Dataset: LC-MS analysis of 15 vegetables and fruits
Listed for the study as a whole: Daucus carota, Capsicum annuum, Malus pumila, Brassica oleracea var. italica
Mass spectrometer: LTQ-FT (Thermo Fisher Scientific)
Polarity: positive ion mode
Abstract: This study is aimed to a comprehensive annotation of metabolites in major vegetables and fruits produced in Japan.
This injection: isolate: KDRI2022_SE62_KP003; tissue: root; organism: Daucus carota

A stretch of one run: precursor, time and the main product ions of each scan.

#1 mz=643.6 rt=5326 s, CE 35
289.2; 19 | 327.2; 24 | 351.0; 50 | 372.2; 15 | 392.3; 16 | 402.3; 15 | 415.1; 18 | 428.2; 20 | 469.2; 16 | 470.6; 18 |
493.3; 19 | 495.5; 17 | 504.9; 23 | 511.2; 16 | 545.4; 32 | 549.2; 20 | 555.3; 15 | 566.0; 34 | 567.6; 25 | 570.4; 33 |
585.3; 45 | 590.2; 18 | 597.6; 37 | 607.2; 46 | 612.6; 22 | 624.8; 38 | 625.5; 100 | 626.2; 26

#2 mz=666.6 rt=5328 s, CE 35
248.0; 30 | 305.3; 30 | 311.4; 36 | 363.4; 22 | 366.6; 24 | 383.7; 32 | 418.2; 32 | 433.3; 32 | 465.7; 44 | 477.5; 23 |
518.4; 23 | 520.3; 50 | 521.7; 28 | 529.9; 36 | 539.1; 67 | 561.4; 30 | 566.9; 34 | 585.1; 38 | 592.5; 23 | 602.8; 24 |
613.4; 32 | 616.6; 26 | 621.3; 25 | 630.4; 82 | 631.3; 81 | 648.4; 100 | 649.8; 66 | 657.2; 30

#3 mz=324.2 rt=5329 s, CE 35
212.0; 4 | 268.1; 100 | 306.2; 2

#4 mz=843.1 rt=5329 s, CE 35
267.2; 52 | 297.1; 33 | 343.6; 39 | 405.5; 26 | 453.2; 100 | 463.5; 48 | 483.6; 24 | 499.3; 38 | 501.7; 61 | 549.6; 32 |
566.0; 54 | 597.4; 82 | 612.2; 46 | 625.7; 66 | 645.7; 31 | 647.3; 37 | 680.2; 28 | 695.2; 89 | 704.5; 30 | 736.4; 28 |
753.6; 49 | 763.2; 50 | 766.4; 43 | 781.4; 41 | 797.6; 89 | 798.5; 27 | 809.4; 38 | 824.5; 83

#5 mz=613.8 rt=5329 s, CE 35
223.1; 24 | 243.0; 35 | 263.4; 26 | 269.3; 22 | 308.1; 19 | 342.1; 46 | 351.1; 19 | 373.2; 27 | 382.4; 55 | 393.3; 25 |
410.4; 26 | 465.3; 33 | 497.2; 28 | 524.3; 18 | 532.4; 28 | 539.5; 22 | 544.5; 30 | 549.8; 19 | 555.5; 36 | 567.2; 42 |
568.7; 32 | 571.9; 35 | 577.5; 34 | 578.2; 65 | 586.4; 28 | 593.2; 20 | 595.1; 93 | 596.1; 100

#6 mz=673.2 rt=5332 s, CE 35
211.4; 31 | 224.2; 20 | 253.1; 43 | 277.5; 29 | 291.2; 28 | 295.3; 18 | 387.5; 20 | 408.3; 24 | 410.4; 31 | 420.2; 32 |
426.4; 38 | 441.7; 26 | 443.3; 24 | 452.4; 50 | 463.2; 23 | 467.5; 29 | 493.2; 45 | 498.2; 18 | 525.1; 23 | 539.1; 25 |
542.3; 19 | 580.0; 31 | 587.4; 18 | 609.4; 23 | 615.5; 30 | 626.5; 24 | 654.4; 100 | 655.5; 47

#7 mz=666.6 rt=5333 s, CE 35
252.1; 25 | 285.5; 20 | 308.5; 13 | 353.2; 21 | 372.1; 13 | 375.6; 15 | 385.1; 12 | 415.0; 30 | 450.4; 21 | 460.5; 19 |
494.3; 32 | 551.9; 21 | 554.5; 26 | 559.5; 13 | 574.9; 22 | 601.7; 12 | 603.1; 19 | 606.8; 13 | 608.0; 24 | 609.2; 16 |
612.5; 49 | 620.5; 15 | 622.2; 20 | 630.3; 19 | 634.5; 16 | 648.0; 100 | 649.0; 52 | 650.0; 34

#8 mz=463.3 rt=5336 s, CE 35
149.0; 9 | 183.0; 10 | 209.5; 10 | 213.3; 8 | 245.3; 6 | 271.1; 13 | 275.1; 7 | 279.5; 6 | 291.1; 11 | 309.3; 11 |
313.2; 8 | 319.2; 9 | 323.9; 7 | 337.2; 92 | 345.0; 12 | 349.1; 7 | 361.6; 10 | 391.4; 8 | 395.6; 7 | 399.1; 21 |
401.2; 16 | 402.6; 13 | 403.5; 37 | 404.1; 11 | 405.3; 33 | 417.4; 15 | 427.1; 6 | 445.1; 100

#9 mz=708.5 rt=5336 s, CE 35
221.1; 1 | 233.2; 2 | 264.8; 6 | 277.2; 7 | 299.2; 4 | 303.3; 2 | 321.1; 3 | 423.1; 2 | 440.5; 2 | 462.3; 2 |
471.3; 2 | 534.9; 3 | 541.0; 1 | 579.4; 4 | 587.5; 2 | 593.2; 3 | 603.2; 6 | 607.3; 2 | 613.8; 2 | 633.6; 2 |
645.3; 1 | 647.4; 5 | 650.0; 2 | 655.0; 2 | 663.2; 13 | 672.2; 1 | 689.3; 1 | 691.2; 100

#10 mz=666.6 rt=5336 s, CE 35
210.2; 36 | 294.9; 35 | 321.9; 35 | 327.3; 36 | 333.5; 58 | 373.2; 51 | 377.2; 35 | 405.5; 36 | 416.2; 91 | 469.3; 43 |
470.2; 36 | 480.0; 32 | 486.3; 45 | 492.7; 98 | 503.9; 47 | 510.2; 73 | 548.5; 38 | 592.1; 37 | 595.7; 46 | 604.4; 32 |
609.8; 47 | 617.4; 69 | 630.2; 100 | 631.2; 31 | 632.7; 62 | 648.3; 62 | 649.0; 94 | 649.7; 76

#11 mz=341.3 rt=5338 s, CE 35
109.0; 1 | 121.0; 2 | 130.8; 1 | 135.0; 3 | 143.0; 2 | 156.9; 3 | 159.0; 1 | 169.0; 2 | 173.0; 3 | 183.0; 3 |
187.0; 2 | 197.0; 1 | 223.2; 2 | 245.2; 2 | 247.2; 4 | 295.2; 2 | 299.3; 2 | 305.3; 4 | 323.2; 100

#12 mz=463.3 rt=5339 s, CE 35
182.8; 17 | 193.2; 17 | 199.1; 7 | 243.0; 22 | 257.1; 7 | 276.7; 11 | 297.0; 7 | 308.2; 7 | 319.3; 17 | 335.4; 10 |
337.2; 45 | 347.1; 7 | 351.4; 8 | 353.0; 7 | 355.1; 11 | 361.5; 12 | 363.5; 11 | 365.4; 8 | 389.2; 11 | 391.0; 11 |
405.2; 19 | 417.3; 53 | 420.3; 7 | 422.2; 9 | 427.4; 7 | 433.2; 8 | 435.2; 14 | 445.3; 100

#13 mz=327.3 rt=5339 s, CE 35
96.8; 2 | 109.0; 2 | 128.9; 4 | 129.9; 2 | 144.0; 2 | 155.0; 2 | 156.0; 2 | 170.0; 1 | 198.4; 2 | 213.1; 2 |
214.0; 4 | 216.2; 1 | 227.1; 2 | 228.1; 3 | 234.1; 2 | 249.1; 4 | 250.1; 8 | 254.1; 2 | 268.4; 1 | 269.3; 2 |
279.1; 2 | 282.1; 8 | 287.3; 2 | 292.3; 5 | 297.1; 6 | 300.2; 2 | 310.2; 100 | 311.0; 2

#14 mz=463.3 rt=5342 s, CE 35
151.1; 8 | 207.1; 7 | 209.3; 7 | 213.1; 22 | 223.1; 8 | 229.0; 6 | 249.3; 11 | 263.2; 14 | 267.2; 8 | 279.1; 9 |
293.2; 6 | 313.2; 12 | 322.9; 11 | 326.3; 11 | 337.2; 26 | 349.3; 14 | 361.1; 12 | 375.1; 20 | 376.8; 7 | 396.3; 13 |
399.9; 20 | 401.0; 12 | 405.2; 25 | 419.3; 7 | 429.3; 14 | 435.2; 10 | 445.2; 100 | 446.4; 32

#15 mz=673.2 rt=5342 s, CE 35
210.9; 28 | 317.3; 27 | 375.0; 24 | 381.2; 41 | 405.2; 45 | 447.9; 38 | 459.4; 67 | 477.0; 31 | 489.0; 22 | 501.0; 53 |
514.4; 42 | 543.4; 39 | 575.2; 31 | 583.6; 23 | 599.4; 54 | 610.3; 40 | 615.3; 24 | 618.4; 38 | 627.1; 29 | 629.5; 49 |
635.2; 42 | 637.3; 45 | 641.3; 36 | 650.4; 28 | 654.8; 91 | 655.7; 100 | 657.0; 24 | 663.6; 36

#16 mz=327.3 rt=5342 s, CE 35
111.0; 2 | 129.0; 3 | 130.0; 3 | 141.0; 2 | 142.0; 2 | 143.0; 2 | 144.0; 2 | 155.0; 2 | 156.1; 2 | 200.0; 2 |
213.4; 3 | 214.1; 6 | 226.0; 3 | 228.1; 5 | 249.2; 2 | 250.3; 6 | 268.2; 2 | 269.2; 2 | 279.2; 2 | 281.6; 2 |
282.4; 7 | 286.3; 3 | 287.1; 2 | 292.3; 6 | 297.1; 9 | 300.2; 4 | 310.2; 100 | 311.1; 2

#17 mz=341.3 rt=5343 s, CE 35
109.0; 3 | 111.0; 1 | 123.0; 3 | 137.0; 1 | 152.6; 1 | 175.1; 1 | 202.9; 1 | 233.1; 1 | 240.4; 1 | 247.3; 3 |
249.2; 2 | 255.2; 1 | 283.5; 2 | 297.5; 2 | 301.2; 4 | 307.2; 7 | 325.2; 100 | 326.2; 1 | 334.4; 1

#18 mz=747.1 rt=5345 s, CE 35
240.1; 21 | 271.2; 28 | 279.3; 24 | 285.0; 27 | 293.3; 19 | 365.2; 31 | 381.1; 19 | 433.4; 30 | 447.4; 26 | 455.3; 26 |
469.5; 21 | 478.3; 22 | 521.2; 24 | 546.1; 20 | 605.1; 28 | 612.8; 35 | 615.9; 33 | 646.3; 20 | 659.2; 56 | 672.3; 27 |
681.5; 59 | 689.9; 44 | 700.5; 100 | 702.7; 19 | 710.4; 94 | 711.5; 25 | 729.0; 79 | 729.9; 35

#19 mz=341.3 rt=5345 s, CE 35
108.9; 3 | 123.0; 3 | 133.0; 1 | 137.1; 1 | 151.0; 1 | 175.0; 2 | 181.0; 2 | 201.0; 1 | 217.2; 1 | 240.4; 1 |
249.3; 3 | 283.1; 2 | 297.5; 1 | 298.2; 1 | 301.2; 4 | 307.2; 8 | 315.2; 2 | 325.3; 100 | 326.2; 1

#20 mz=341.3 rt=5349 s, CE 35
108.9; 2 | 110.8; 2 | 123.0; 3 | 137.0; 1 | 171.0; 1 | 175.0; 2 | 247.2; 2 | 249.2; 3 | 269.2; 1 | 283.1; 2 |
298.3; 1 | 301.2; 2 | 307.1; 6 | 323.6; 1 | 325.2; 100

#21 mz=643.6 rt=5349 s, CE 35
237.0; 12 | 264.4; 12 | 293.2; 11 | 323.0; 9 | 327.3; 10 | 379.1; 21 | 383.4; 13 | 405.3; 9 | 433.2; 8 | 453.2; 12 |
457.2; 9 | 463.0; 12 | 481.4; 10 | 483.4; 10 | 501.2; 17 | 513.6; 10 | 547.1; 12 | 558.3; 9 | 569.1; 19 | 572.2; 9 |
583.2; 10 | 590.5; 10 | 607.2; 23 | 608.3; 28 | 612.2; 13 | 625.3; 100 | 626.4; 32 | 627.1; 16

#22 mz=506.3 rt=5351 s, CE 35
181.2; 3 | 226.2; 2 | 291.3; 12 | 311.4; 1 | 333.0; 1 | 341.2; 2 | 348.0; 2 | 355.2; 2 | 365.3; 84 | 390.2; 2 |
405.1; 2 | 406.9; 4 | 408.6; 2 | 418.2; 2 | 420.3; 2 | 425.0; 3 | 426.6; 2 | 444.6; 5 | 445.5; 2 | 446.4; 4 |
447.2; 5 | 450.3; 2 | 461.3; 6 | 462.2; 4 | 465.0; 2 | 488.2; 100 | 497.9; 2 | 506.3; 2

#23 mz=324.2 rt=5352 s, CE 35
212.1; 4 | 268.1; 100 | 306.2; 2

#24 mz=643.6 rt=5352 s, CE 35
240.1; 26 | 255.3; 24 | 268.8; 17 | 276.1; 26 | 308.5; 27 | 311.8; 19 | 322.0; 21 | 329.3; 22 | 333.5; 27 | 337.1; 18 |
369.6; 27 | 381.0; 24 | 446.4; 23 | 455.4; 38 | 457.3; 22 | 462.3; 33 | 465.2; 30 | 473.1; 18 | 510.4; 22 | 513.5; 42 |
526.9; 19 | 535.5; 24 | 562.3; 37 | 569.3; 35 | 597.9; 80 | 611.2; 84 | 625.5; 100 | 626.5; 22

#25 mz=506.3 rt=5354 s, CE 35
161.1; 1 | 207.1; 2 | 255.2; 1 | 273.4; 2 | 291.1; 5 | 293.2; 1 | 329.3; 1 | 333.2; 1 | 347.3; 2 | 365.3; 73 |
445.0; 9 | 448.5; 4 | 450.4; 1 | 460.7; 1 | 461.9; 4 | 475.2; 2 | 488.3; 100

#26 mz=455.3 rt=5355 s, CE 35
145.0; 7 | 177.2; 7 | 187.1; 9 | 194.0; 8 | 202.9; 9 | 209.0; 8 | 223.1; 9 | 243.3; 9 | 244.9; 11 | 261.3; 24 |
263.0; 21 | 295.4; 12 | 307.1; 15 | 311.2; 15 | 314.6; 8 | 335.4; 6 | 355.4; 10 | 357.2; 10 | 359.3; 21 | 363.3; 6 |
383.1; 15 | 401.4; 27 | 407.1; 13 | 410.6; 12 | 411.6; 16 | 413.7; 10 | 419.5; 9 | 437.4; 100

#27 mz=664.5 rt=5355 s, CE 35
233.2; 2 | 235.1; 3 | 255.1; 2 | 277.1; 5 | 278.9; 2 | 297.0; 3 | 321.0; 3 | 321.6; 2 | 323.0; 2 | 329.6; 2 |
353.1; 2 | 364.9; 2 | 410.5; 2 | 427.3; 2 | 428.6; 2 | 491.2; 1 | 534.9; 5 | 551.1; 1 | 552.2; 7 | 559.2; 5 |
593.0; 2 | 603.1; 3 | 604.2; 2 | 606.4; 3 | 607.2; 2 | 608.3; 12 | 647.1; 100 | 647.9; 2

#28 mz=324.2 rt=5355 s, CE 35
212.1; 3 | 268.1; 100 | 306.2; 2

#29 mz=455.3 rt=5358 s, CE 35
153.0; 6 | 174.9; 12 | 203.2; 5 | 225.0; 10 | 233.3; 7 | 237.2; 7 | 245.0; 14 | 253.3; 5 | 257.2; 7 | 261.3; 7 |
263.3; 21 | 285.3; 11 | 314.3; 13 | 323.3; 6 | 325.2; 12 | 329.4; 7 | 331.4; 7 | 343.3; 11 | 355.3; 6 | 357.4; 6 |
359.3; 7 | 369.2; 10 | 379.3; 6 | 383.4; 6 | 397.3; 6 | 401.3; 20 | 419.2; 34 | 437.3; 100

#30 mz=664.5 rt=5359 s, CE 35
220.8; 1 | 228.0; 1 | 233.0; 1 | 255.1; 1 | 265.0; 2 | 277.2; 9 | 305.4; 1 | 309.1; 3 | 320.9; 4 | 343.0; 2 |
353.1; 3 | 365.0; 2 | 409.0; 3 | 411.0; 2 | 427.2; 2 | 459.8; 1 | 535.2; 5 | 540.9; 2 | 551.4; 1 | 552.5; 9 |
559.1; 2 | 560.2; 1 | 603.3; 5 | 607.1; 2 | 608.3; 17 | 610.7; 1 | 620.4; 1 | 647.2; 100

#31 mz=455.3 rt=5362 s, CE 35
155.1; 7 | 189.1; 7 | 203.1; 9 | 253.0; 7 | 260.0; 8 | 263.2; 19 | 267.2; 7 | 283.0; 9 | 285.2; 16 | 289.3; 17 |
295.2; 10 | 299.2; 15 | 307.2; 13 | 323.4; 7 | 325.5; 7 | 340.3; 7 | 343.2; 29 | 359.3; 14 | 365.3; 11 | 371.4; 8 |
389.4; 6 | 396.9; 7 | 401.3; 15 | 407.4; 15 | 409.4; 13 | 419.4; 29 | 437.2; 100 | 438.1; 7

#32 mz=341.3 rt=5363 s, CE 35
107.0; 1 | 120.9; 3 | 135.0; 3 | 142.9; 1 | 157.0; 3 | 159.0; 2 | 169.0; 2 | 173.0; 2 | 183.0; 2 | 187.1; 2 |
245.2; 1 | 247.2; 3 | 277.2; 1 | 295.2; 2 | 299.2; 1 | 305.2; 2 | 313.1; 1 | 323.2; 100

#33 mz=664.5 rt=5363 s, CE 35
253.2; 2 | 255.2; 1 | 264.7; 2 | 265.3; 2 | 277.1; 6 | 299.3; 2 | 303.1; 7 | 309.1; 3 | 321.1; 3 | 343.2; 3 |
397.2; 3 | 452.4; 2 | 459.1; 2 | 491.4; 2 | 529.6; 1 | 532.3; 1 | 535.3; 9 | 551.2; 2 | 552.3; 7 | 559.3; 4 |
568.5; 1 | 603.3; 5 | 604.5; 2 | 607.3; 4 | 608.2; 10 | 629.0; 4 | 646.7; 17 | 647.3; 100

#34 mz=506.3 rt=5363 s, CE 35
155.0; 1 | 218.0; 1 | 255.2; 1 | 274.3; 2 | 291.3; 1 | 292.2; 5 | 317.3; 2 | 323.1; 2 | 333.9; 2 | 335.4; 5 |
345.3; 2 | 365.4; 8 | 366.4; 67 | 391.3; 2 | 395.2; 1 | 409.4; 2 | 417.5; 2 | 433.2; 2 | 445.2; 1 | 446.1; 6 |
448.3; 1 | 449.4; 2 | 450.5; 2 | 463.5; 1 | 465.2; 3 | 471.4; 2 | 489.2; 100 | 490.5; 2

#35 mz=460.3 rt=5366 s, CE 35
193.2; 8 | 243.9; 6 | 255.3; 5 | 256.2; 6 | 281.3; 6 | 293.2; 6 | 305.4; 3 | 311.1; 9 | 343.1; 4 | 345.1; 4 |
350.4; 5 | 353.1; 12 | 371.2; 43 | 376.3; 3 | 377.9; 4 | 378.5; 6 | 379.5; 8 | 384.5; 3 | 385.9; 3 | 389.3; 65 |
393.3; 3 | 397.1; 5 | 398.1; 4 | 407.3; 93 | 416.8; 4 | 425.2; 100 | 442.0; 16 | 443.1; 11

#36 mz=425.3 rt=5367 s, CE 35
132.8; 2 | 235.1; 3 | 256.3; 2 | 280.2; 2 | 290.1; 3 | 293.1; 2 | 296.2; 3 | 304.2; 3 | 306.2; 2 | 307.3; 6 |
308.2; 4 | 310.4; 2 | 322.5; 3 | 338.4; 2 | 344.3; 3 | 345.9; 3 | 354.3; 8 | 356.6; 4 | 362.2; 2 | 371.2; 2 |
372.4; 21 | 377.8; 2 | 380.8; 2 | 389.6; 8 | 390.3; 40 | 407.5; 17 | 408.3; 100 | 409.2; 7

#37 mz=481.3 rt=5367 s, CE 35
233.2; 10 | 245.6; 5 | 249.2; 6 | 274.9; 18 | 277.2; 6 | 279.3; 6 | 292.9; 6 | 295.4; 10 | 313.2; 8 | 326.5; 6 |
336.7; 8 | 339.4; 9 | 340.4; 9 | 365.1; 9 | 379.5; 8 | 383.3; 7 | 404.2; 6 | 407.4; 11 | 419.1; 5 | 421.4; 31 |
425.1; 6 | 426.7; 14 | 431.4; 10 | 435.4; 28 | 436.6; 7 | 451.3; 13 | 462.2; 27 | 463.3; 100

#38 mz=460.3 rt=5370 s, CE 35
133.0; 2 | 153.0; 6 | 181.2; 2 | 195.2; 3 | 221.1; 2 | 247.2; 2 | 247.8; 2 | 255.1; 3 | 271.1; 3 | 281.3; 3 |
289.5; 3 | 293.4; 4 | 305.3; 3 | 307.2; 12 | 321.1; 3 | 323.3; 10 | 325.3; 2 | 346.0; 3 | 349.5; 3 | 353.3; 8 |
371.3; 15 | 389.3; 60 | 390.1; 4 | 407.2; 100 | 424.6; 28 | 425.3; 75 | 442.2; 15 | 443.3; 6

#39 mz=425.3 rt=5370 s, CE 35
264.2; 3 | 280.3; 1 | 288.8; 3 | 290.1; 2 | 291.2; 1 | 292.3; 1 | 294.3; 2 | 296.1; 2 | 306.2; 2 | 307.2; 2 |
308.2; 4 | 309.1; 1 | 310.2; 2 | 312.2; 3 | 322.3; 3 | 327.6; 1 | 336.2; 1 | 339.4; 2 | 348.2; 2 | 354.2; 4 |
360.3; 2 | 362.2; 1 | 371.0; 4 | 372.3; 18 | 390.3; 40 | 408.1; 100 | 408.8; 2 | 409.4; 2

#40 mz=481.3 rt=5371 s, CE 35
159.1; 12 | 179.0; 11 | 188.1; 36 | 191.1; 14 | 194.9; 8 | 201.5; 12 | 208.9; 16 | 231.1; 12 | 344.5; 9 | 345.1; 28 |
346.4; 10 | 351.3; 22 | 364.2; 11 | 393.3; 28 | 407.1; 39 | 420.3; 15 | 421.2; 31 | 429.5; 26 | 434.7; 16 | 435.5; 10 |
438.4; 13 | 440.2; 9 | 447.4; 10 | 449.3; 14 | 452.3; 20 | 462.4; 65 | 463.4; 100 | 470.3; 11

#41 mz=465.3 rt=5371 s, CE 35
223.2; 12 | 227.2; 20 | 233.1; 16 | 253.5; 10 | 265.2; 14 | 303.1; 11 | 307.4; 14 | 337.1; 11 | 347.3; 13 | 352.6; 13 |
363.3; 9 | 365.3; 18 | 371.5; 19 | 373.9; 13 | 375.4; 10 | 377.1; 10 | 379.2; 14 | 380.2; 9 | 381.4; 12 | 387.5; 27 |
403.5; 11 | 405.4; 100 | 406.2; 17 | 409.3; 16 | 423.6; 21 | 436.3; 18 | 446.8; 52 | 447.6; 56

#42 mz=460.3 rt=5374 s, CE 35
146.9; 3 | 204.9; 2 | 253.0; 3 | 261.3; 2 | 265.6; 3 | 277.1; 4 | 293.2; 2 | 303.2; 3 | 308.9; 3 | 311.1; 14 |
315.2; 3 | 316.1; 3 | 329.2; 2 | 331.0; 2 | 332.3; 2 | 336.3; 3 | 353.5; 6 | 371.2; 13 | 372.3; 2 | 389.2; 57 |
397.4; 2 | 407.2; 89 | 416.2; 3 | 425.1; 100 | 425.8; 4 | 430.5; 2 | 442.2; 6 | 443.0; 5

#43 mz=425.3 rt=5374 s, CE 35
185.0; 2 | 262.1; 6 | 279.3; 4 | 294.3; 2 | 304.1; 4 | 306.8; 7 | 307.7; 3 | 308.3; 7 | 310.1; 5 | 312.2; 3 |
318.1; 4 | 322.1; 4 | 330.4; 3 | 339.1; 3 | 340.4; 3 | 344.2; 3 | 348.4; 5 | 354.3; 6 | 357.0; 4 | 360.2; 3 |
372.4; 29 | 377.3; 3 | 389.3; 5 | 390.3; 49 | 392.1; 2 | 407.5; 21 | 408.2; 100 | 409.3; 4

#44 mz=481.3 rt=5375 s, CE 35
181.0; 21 | 220.2; 19 | 260.6; 25 | 267.1; 40 | 278.1; 18 | 295.2; 36 | 297.1; 14 | 298.5; 15 | 332.3; 14 | 336.7; 15 |
346.9; 29 | 360.9; 47 | 362.9; 47 | 370.9; 18 | 379.3; 56 | 381.2; 25 | 393.0; 31 | 406.5; 39 | 407.4; 16 | 417.3; 43 |
419.6; 19 | 420.5; 19 | 421.4; 54 | 423.2; 23 | 449.4; 36 | 462.5; 100 | 463.4; 98 | 472.5; 43

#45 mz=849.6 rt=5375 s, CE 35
321.0; 11 | 361.3; 12 | 365.2; 10 | 383.6; 17 | 433.1; 8 | 441.5; 9 | 448.1; 16 | 484.2; 22 | 493.5; 14 | 499.4; 9 |
515.7; 12 | 519.3; 14 | 531.4; 14 | 557.6; 11 | 569.2; 16 | 591.6; 9 | 603.1; 10 | 636.0; 11 | 685.5; 9 | 687.5; 31 |
727.4; 19 | 737.4; 15 | 771.9; 10 | 777.6; 37 | 795.4; 54 | 813.5; 61 | 831.3; 100 | 832.4; 24

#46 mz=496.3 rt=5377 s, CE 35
184.0; 40 | 460.4; 3 | 478.5; 100

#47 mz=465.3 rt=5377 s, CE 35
173.0; 16 | 189.3; 8 | 223.2; 9 | 237.0; 24 | 238.2; 15 | 275.3; 23 | 292.9; 17 | 297.3; 10 | 307.3; 35 | 325.3; 12 |
334.4; 7 | 336.0; 17 | 375.5; 22 | 376.4; 15 | 377.3; 15 | 389.5; 13 | 396.8; 9 | 405.3; 69 | 407.1; 30 | 416.4; 15 |
428.9; 11 | 429.5; 10 | 434.9; 34 | 446.5; 22 | 447.3; 100 | 448.2; 17 | 455.0; 15 | 456.4; 9

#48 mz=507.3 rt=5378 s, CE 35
274.4; 1 | 282.9; 2 | 285.2; 2 | 292.2; 4 | 335.3; 3 | 345.4; 1 | 355.1; 2 | 365.4; 12 | 366.3; 73 | 373.2; 1 |
387.0; 1 | 392.9; 2 | 419.3; 2 | 432.7; 2 | 433.8; 1 | 443.7; 1 | 445.2; 4 | 446.4; 7 | 447.2; 2 | 449.5; 3 |
461.1; 3 | 471.4; 2 | 489.3; 100

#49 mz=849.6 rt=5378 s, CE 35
323.1; 5 | 349.2; 11 | 351.4; 5 | 374.2; 7 | 397.7; 6 | 402.6; 5 | 405.4; 6 | 447.4; 6 | 453.0; 7 | 535.4; 6 |
549.7; 12 | 577.4; 10 | 593.3; 5 | 631.7; 6 | 647.3; 5 | 667.0; 5 | 685.6; 6 | 703.3; 5 | 717.6; 13 | 727.9; 6 |
729.7; 8 | 741.6; 7 | 777.5; 6 | 789.4; 18 | 795.4; 38 | 813.5; 48 | 831.4; 100 | 832.1; 38

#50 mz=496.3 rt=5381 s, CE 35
184.0; 34 | 478.4; 100

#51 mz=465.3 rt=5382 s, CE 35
137.1; 12 | 235.1; 14 | 237.0; 17 | 246.8; 12 | 252.3; 9 | 273.3; 6 | 277.3; 11 | 317.4; 6 | 319.1; 13 | 335.2; 10 |
361.1; 8 | 362.2; 6 | 363.3; 6 | 365.3; 6 | 369.2; 7 | 375.4; 8 | 377.3; 19 | 384.1; 6 | 387.4; 6 | 391.3; 13 |
393.4; 8 | 405.3; 79 | 407.2; 25 | 421.3; 12 | 429.2; 9 | 437.4; 9 | 446.7; 17 | 447.5; 100
